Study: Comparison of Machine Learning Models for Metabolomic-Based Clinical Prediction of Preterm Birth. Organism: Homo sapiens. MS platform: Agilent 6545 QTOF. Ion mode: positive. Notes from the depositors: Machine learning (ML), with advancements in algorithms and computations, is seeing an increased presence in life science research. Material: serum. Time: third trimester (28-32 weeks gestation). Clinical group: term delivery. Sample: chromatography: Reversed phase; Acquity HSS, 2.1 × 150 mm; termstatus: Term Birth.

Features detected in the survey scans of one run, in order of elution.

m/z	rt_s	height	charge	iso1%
63.003	38	4.8e2	-	-
156.592	45	5.1e2	-	-
74.531	45	1.0e3	-	-
126.999	45	5.8e2	-	-
128.019	45	2.3e3	-	-
74.032	45	1.5e3	-	-
105.003	45	1.3e3	-	-
88.990	45	6.6e2	-	-
53.018	45	6.0e2	-	-
87.993	45	5.9e2	-	-
145.009	45	5.0e2	-	-
68.982	46	1.0e3	-	-
157.083	46	8.5e2	-	-
200.973	46	6.5e2	-	-
146.165	46	5.8e2	-	-
309.165	46	1.7e3	-	-
133.097	46	8.0e2	-	-
116.071	46	7.3e2	-	-
295.149	46	5.1e2	-	-
156.077	47	1.3e3	-	-
310.186	47	7.6e2	-	-
204.957	47	8.7e2	-	-
220.935	47	8.4e2	-	-
169.095	47	1.3e3	-	-
272.944	47	1.2e3	-	-
340.931	47	6.7e2	-	-
288.921	48	1.1e3	-	-
408.918	48	5.5e2	-	-
189.160	48	1.8e3	-	-
170.093	48	5.5e2	-	-
212.040	48	6.8e2	-	-
355.056	48	4.7e2	-	-
327.051	49	1.9e3	-	-
259.064	49	6.7e2	-	-
177.061	49	6.4e2	-	-
287.070	49	4.9e2	-	-
906.823	49	2.8e3	-	-
974.810	49	2.0e3	-	-
804.841	49	6.6e2	-	-
200.041	49	5.5e2	-	-
514.873	49	5.4e2	-	-
676.858	49	5.3e2	-	-
872.828	49	5.2e2	-	-
736.854	50	9.7e2	-	-
378.899	50	9.0e2	-	-
668.868	50	9.0e2	-	-
446.886	50	8.9e2	-	-
310.912	50	7.3e2	-	-
600.880	50	6.5e2	-	-
174.938	50	5.1e2	-	-
448.178	50	2.1e3	-	-
454.202	50	1.3e3	-	-
221.018	50	3.2e3	-	-
484.053	50	2.6e3	1	10
624.846	50	1.6e3	-	-
552.040	50	8.6e2	-	-
620.027	50	4.7e2	-	-
420.884	51	3.3e3	-	-
352.897	51	3.2e3	-	-
488.871	51	2.3e3	-	-
422.881	51	1.0e3	-	-
606.184	51	5.9e2	-	-
410.855	51	1.2e3	-	-
284.909	51	1.0e3	-	-
546.830	51	8.7e2	-	-
412.852	51	8.1e2	-	-
232.896	51	7.4e2	-	-
406.037	51	6.5e2	-	-
198.974	51	4.5e2	-	-
342.868	51	8.5e2	-	-
364.052	52	6.7e2	-	-
400.826	52	5.8e2	-	-
673.168	52	4.9e2	-	-
334.836	52	4.5e2	-	-
274.881	52	6.0e2	-	-
206.894	52	1.8e3	-	-
208.891	52	1.1e3	-	-
553.168	52	5.5e2	-	-
402.823	52	4.9e2	-	-
391.121	52	4.7e2	-	-
264.851	53	6.3e2	-	-
266.849	53	6.2e2	-	-
287.244	53	4.8e2	-	-
383.115	54	1.6e3	-	-
219.027	54	1.1e3	-	-
374.734	54	1.0e3	-	-
129.102	54	8.8e2	-	-
316.775	54	7.9e2	-	-
432.692	54	7.9e2	-	-
60.080	54	6.3e2	-	-
490.650	54	4.9e2	-	-
494.842	54	4.8e2	-	-
314.778	55	1.2e3	-	-
372.736	55	1.1e3	-	-
312.781	55	6.7e2	-	-
488.654	55	4.9e2	-	-
256.821	55	2.7e3	-	-
254.824	55	1.9e3	-	-
249.107	55	7.9e2	-	-
154.059	55	5.5e2	-	-
196.865	55	1.7e3	-	-
258.817	55	1.1e3	-	-
152.022	55	9.1e2	-	-
430.695	55	7.9e2	-	-
230.953	55	6.8e2	-	-
156.042	55	6.5e2	-	-
370.740	55	5.5e2	-	-
316.110	55	4.9e2	-	-
80.947	56	3.3e3	-	-
198.862	56	1.4e3	-	-
82.944	56	1.0e3	-	-
96.922	56	6.7e2	-	-
172.995	56	4.8e2	-	-
376.927	56	5.6e2	-	-
378.924	56	5.3e2	-	-
943.987	56	4.9e2	-	-
200.859	56	4.7e2	-	-
215.142	57	1.2e3	-	-
318.969	57	9.4e2	-	-
116.107	57	7.7e2	-	-
166.085	57	2.5e3	-	-
143.117	57	1.1e3	-	-
453.966	57	6.9e2	-	-
218.174	57	1.0e3	-	-
191.041	57	9.8e2	-	-
195.074	57	5.6e2	-	-
302.131	58	3.0e3	1	11
102.091	58	2.7e3	-	-
134.118	58	2.1e3	-	-
100.112	58	1.3e3	-	-
123.092	58	1.1e3	-	-
395.302	58	8.5e2	-	-
365.299	58	7.7e2	-	-
270.957	58	7.1e2	-	-
455.963	58	6.7e2	-	-
180.101	58	1.5e3	-	-
203.141	58	1.3e3	-	-
208.154	58	1.3e3	-	-
396.008	58	1.1e3	-	-
261.011	58	9.2e2	-	-
162.050	58	7.2e2	-	-
320.966	58	5.7e2	-	-
234.170	58	5.1e2	-	-
246.206	58	4.9e2	-	-
241.155	58	1.7e3	-	-
215.176	58	1.4e3	-	-
204.056	58	1.4e3	-	-
398.005	58	7.9e2	-	-
328.222	58	7.4e2	-	-
306.152	58	7.0e2	-	-
172.133	58	5.9e2	-	-
123.116	58	5.5e2	-	-
247.078	58	5.3e2	-	-
230.158	59	1.8e3	-	-
176.128	59	8.1e2	-	-
320.157	59	7.7e2	-	-
157.097	59	4.6e2	-	-
169.058	59	1.1e3	-	-
172.040	59	7.2e2	-	-
208.095	59	8.7e2	-	-
102.127	60	2.0e3	-	-
175.119	60	1.5e3	-	-
186.149	60	1.1e3	-	-
446.175	60	9.7e2	-	-
147.077	60	1.7e3	-	-
224.089	60	1.2e3	-	-
269.185	60	9.2e2	-	-
219.084	60	6.1e2	-	-
174.014	60	5.7e2	-	-
141.070	60	9.9e2	-	-
120.065	60	9.5e2	-	-
291.068	60	7.5e2	-	-
168.076	60	4.7e2	-	-
213.123	61	3.4e3	-	-
214.072	61	2.8e3	-	-
138.053	61	2.3e3	-	-
208.069	61	1.1e3	-	-
159.028	61	5.5e2	-	-
231.144	61	5.4e2	-	-
152.031	61	5.2e2	-	-
226.117	61	5.0e2	-	-
205.067	61	5.0e2	-	-
130.050	61	3.3e3	-	-
202.107	61	1.8e3	-	-
240.084	61	1.1e3	-	-
228.084	61	5.7e2	-	-
210.112	61	4.5e2	-	-
199.112	61	2.4e3	-	-
188.128	61	1.6e3	-	-
209.090	61	6.5e2	-	-
198.113	61	6.0e2	-	-
216.160	61	5.9e2	-	-
152.069	61	5.9e2	-	-
154.085	61	5.7e2	-	-
133.032	61	5.2e2	-	-
216.097	61	4.6e2	-	-
156.138	62	2.1e3	-	-
150.058	62	1.9e3	-	-
182.081	62	1.8e3	-	-
170.080	62	1.4e3	-	-
